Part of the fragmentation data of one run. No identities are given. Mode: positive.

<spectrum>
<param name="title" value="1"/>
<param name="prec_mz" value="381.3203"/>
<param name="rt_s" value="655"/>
<Mz>229.080 311.156 315.192 315.231 316.224 317.205 343.252 343.307 379.206 379.248 379.314</Mz>
<RelativeIntensity>0.79 0.80 1.00 0.50 0.64 0.55 0.55 0.68 0.52 0.57 0.70</RelativeIntensity>
</spectrum>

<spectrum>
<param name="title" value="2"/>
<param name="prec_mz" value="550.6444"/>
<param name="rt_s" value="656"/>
<Mz>155.961 176.039 194.946 199.141 231.196 277.206 292.298 296.326 297.333 298.346 299.342 301.206 309.260 326.378 355.282 363.300 393.315 479.337 480.314 481.225 481.256 513.662 522.653 543.078 547.389 547.429 547.576 547.948 548.265 548.353 548.433 548.600</Mz>
<RelativeIntensity>0.47 0.69 0.36 0.43 0.68 0.46 0.32 0.54 0.43 1.00 0.84 0.32 0.35 0.43 0.51 0.49 0.42 0.43 0.42 0.42 0.51 0.38 0.72 0.48 0.38 0.59 0.33 0.52 0.59 0.32 0.42 0.51</RelativeIntensity>
</spectrum>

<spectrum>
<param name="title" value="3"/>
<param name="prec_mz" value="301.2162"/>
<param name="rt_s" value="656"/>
<Mz>258.251 284.294 299.107 299.196</Mz>
<RelativeIntensity>0.53 1.00 0.49 0.49</RelativeIntensity>
</spectrum>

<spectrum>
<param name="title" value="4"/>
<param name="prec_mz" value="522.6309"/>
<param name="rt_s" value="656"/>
<Mz>257.203 298.357 299.347 324.770 391.317 430.309 467.385 515.784 519.569 520.186</Mz>
<RelativeIntensity>0.31 0.95 0.65 1.00 0.73 0.73 0.64 0.49 0.58 0.87</RelativeIntensity>
</spectrum>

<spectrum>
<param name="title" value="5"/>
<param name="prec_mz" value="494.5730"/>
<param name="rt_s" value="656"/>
<Mz>185.143 226.943 271.321 329.249 335.255 387.249 395.215 427.362 491.353 491.423 492.231 492.438 494.567</Mz>
<RelativeIntensity>0.46 0.41 0.59 0.60 0.35 0.42 0.47 0.59 0.46 0.72 0.45 0.63 1.00</RelativeIntensity>
</spectrum>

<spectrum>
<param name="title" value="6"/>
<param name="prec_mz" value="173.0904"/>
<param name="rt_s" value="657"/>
<Mz>173.079</Mz>
<RelativeIntensity>1.00</RelativeIntensity>
</spectrum>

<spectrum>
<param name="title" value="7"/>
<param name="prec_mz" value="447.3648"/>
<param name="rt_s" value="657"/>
<Mz>315.216 377.243 379.330 381.296 382.300 445.250 445.326 445.372</Mz>
<RelativeIntensity>0.55 0.68 0.79 1.00 0.47 0.68 0.71 0.50</RelativeIntensity>
</spectrum>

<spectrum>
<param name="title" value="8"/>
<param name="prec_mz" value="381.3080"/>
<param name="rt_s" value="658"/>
<Mz>315.255 378.311 379.240 379.291</Mz>
<RelativeIntensity>0.98 0.90 0.80 1.00</RelativeIntensity>
</spectrum>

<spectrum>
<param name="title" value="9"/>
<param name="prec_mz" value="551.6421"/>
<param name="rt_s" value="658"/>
<Mz>196.954 243.944 245.151 253.062 298.339 300.264 382.269 415.265 415.310 482.203 484.334 503.253 509.544 544.785 549.317 549.386 549.419 549.470 549.602 549.840</Mz>
<RelativeIntensity>0.69 0.50 0.68 0.87 0.56 0.48 0.32 0.56 0.55 0.94 0.50 0.60 1.00 0.26 0.82 0.55 1.00 0.90 0.73 0.65</RelativeIntensity>
</spectrum>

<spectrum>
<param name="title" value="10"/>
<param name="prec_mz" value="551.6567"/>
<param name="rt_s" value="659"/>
<Mz>168.102 245.166 255.234 296.332 298.346 299.352 301.209 326.374 405.306 416.271 467.122 481.264 548.385 548.530 548.800 549.404 549.439 549.485</Mz>
<RelativeIntensity>0.41 0.32 0.28 0.70 1.00 0.35 0.26 0.31 0.36 0.32 0.33 0.24 0.20 0.26 0.38 0.22 0.18 0.35</RelativeIntensity>
</spectrum>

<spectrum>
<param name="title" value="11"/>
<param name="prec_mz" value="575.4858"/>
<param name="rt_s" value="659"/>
<Mz>226.950 239.009 301.209 371.166 413.280 437.181 438.192 441.303 507.392 510.217 529.324 544.269 572.516 573.443 573.536</Mz>
<RelativeIntensity>0.71 0.08 0.52 0.47 0.70 0.45 0.74 0.36 0.49 0.15 0.56 0.49 0.47 1.00 0.49</RelativeIntensity>
</spectrum>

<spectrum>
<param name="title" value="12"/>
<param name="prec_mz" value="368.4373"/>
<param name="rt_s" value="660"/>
<Mz>161.016 219.205 283.285 301.210 303.240 329.244 330.251 366.214 366.271</Mz>
<RelativeIntensity>0.24 0.38 0.29 0.28 0.71 1.00 0.43 0.37 0.12</RelativeIntensity>
</spectrum>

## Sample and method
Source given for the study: Homo sapiens
Acquired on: maXis
Dataset: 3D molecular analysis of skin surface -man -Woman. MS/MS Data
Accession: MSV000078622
